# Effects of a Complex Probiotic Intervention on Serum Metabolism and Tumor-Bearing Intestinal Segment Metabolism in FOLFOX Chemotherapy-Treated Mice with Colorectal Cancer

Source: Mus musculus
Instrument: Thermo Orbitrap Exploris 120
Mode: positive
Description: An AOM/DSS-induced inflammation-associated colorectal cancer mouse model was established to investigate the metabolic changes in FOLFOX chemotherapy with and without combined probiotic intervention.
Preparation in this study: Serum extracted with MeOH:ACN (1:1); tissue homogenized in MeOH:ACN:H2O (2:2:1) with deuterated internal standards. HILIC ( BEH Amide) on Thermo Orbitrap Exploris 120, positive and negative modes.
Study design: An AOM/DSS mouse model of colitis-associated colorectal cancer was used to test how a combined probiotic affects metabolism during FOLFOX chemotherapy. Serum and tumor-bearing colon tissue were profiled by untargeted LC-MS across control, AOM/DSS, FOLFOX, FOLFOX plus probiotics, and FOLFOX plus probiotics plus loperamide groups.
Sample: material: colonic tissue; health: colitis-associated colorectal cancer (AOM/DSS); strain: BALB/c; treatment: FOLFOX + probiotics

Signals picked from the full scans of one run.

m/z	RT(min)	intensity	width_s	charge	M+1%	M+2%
243.157	5.07	1.1e6	4	2	23	-
294.682	5.07	5.4e5	5	2	27	-
186.123	5.07	4.6e5	7	2	12	-
493.293	5.07	3.7e5	4	2	39	-
208.155	5.07	3.0e5	14	-	-	-
199.131	5.07	2.6e5	5	-	-	-
259.176	5.08	3.7e5	5	2	21	-
301.684	5.08	3.4e5	3	-	-	-
287.177	5.09	8.8e5	3	2	29	-
235.092	5.09	6.5e5	16	1	9	-
330.201	5.09	3.7e5	6	-	-	-
188.176	5.11	2.2e6	35	1	11	-
273.173	5.11	5.8e5	4	2	23	-
185.128	5.11	4.1e5	6	-	-	-
639.334	5.11	3.3e5	10	2	68	-
152.127	5.12	7.1e5	2	2	21	-
152.070	5.12	4.8e5	80	-	-	-
426.558	5.12	3.6e5	17	3	76	-
476.760	5.12	3.0e5	8	2	54	-
226.180	5.12	3.0e5	41	-	-	-
106.086	5.12	2.9e5	42	-	-	-
251.166	5.13	1.4e6	6	2	19	-
258.174	5.13	3.2e5	11	-	-	-
308.188	5.14	9.6e5	6	2	26	-
279.677	5.14	8.2e5	6	2	31	-
110.071	5.14	6.9e5	34	-	-	-
257.671	5.14	4.2e5	4	-	-	-
365.209	5.14	3.4e5	12	-	-	-
262.907	5.14	3.2e5	21	-	-	-
323.193	5.14	3.1e5	6	2	23	-
154.074	5.14	2.7e5	18	-	-	-
425.569	5.14	2.6e5	4	3	77	-
122.081	5.15	1.1e6	36	-	-	-
271.674	5.15	1.1e6	4	2	22	-
74.060	5.15	5.2e5	37	-	-	-
276.196	5.15	4.3e5	23	1	18	-
114.066	5.16	2.7e6	29	-	-	-
104.070	5.16	5.4e5	40	-	-	-
228.196	5.16	5.2e5	24	1	13	-
126.055	5.16	2.6e5	31	-	-	-
125.107	5.17	2.9e5	29	-	-	-
278.880	5.17	2.7e5	23	-	-	-
147.113	5.21	3.0e6	9	-	-	-
114.066	5.21	2.5e6	33	-	-	-
97.076	5.21	1.3e6	36	1	6	-
142.948	5.21	6.4e5	27	-	-	-
158.922	5.23	3.8e5	27	-	-	-
89.107	5.24	4.0e5	44	-	-	-
220.925	5.24	3.7e5	16	-	-	-
180.904	5.24	2.7e5	22	-	-	-
137.107	5.24	2.6e5	29	-	-	-
164.930	5.26	3.0e5	23	-	-	-
146.980	5.28	6.1e5	37	-	-	-
120.081	5.28	4.1e5	26	-	-	-
144.982	5.30	1.2e6	38	-	-	-
72.081	5.30	5.6e5	52	-	-	-
146.165	5.35	3.6e5	22	-	-	-
130.159	5.43	9.8e5	14	1	8	-
74.096	5.65	1.8e6	16	-	-	-
74.096	5.69	2.3e6	5	-	-	-
107.967	5.70	1.1e6	27	-	-	-
123.941	5.73	7.4e5	23	-	-	-
83.060	5.89	1.8e6	10	-	-	-
114.066	5.95	1.2e6	3	-	-	-
139.915	5.95	9.3e5	20	-	-	-
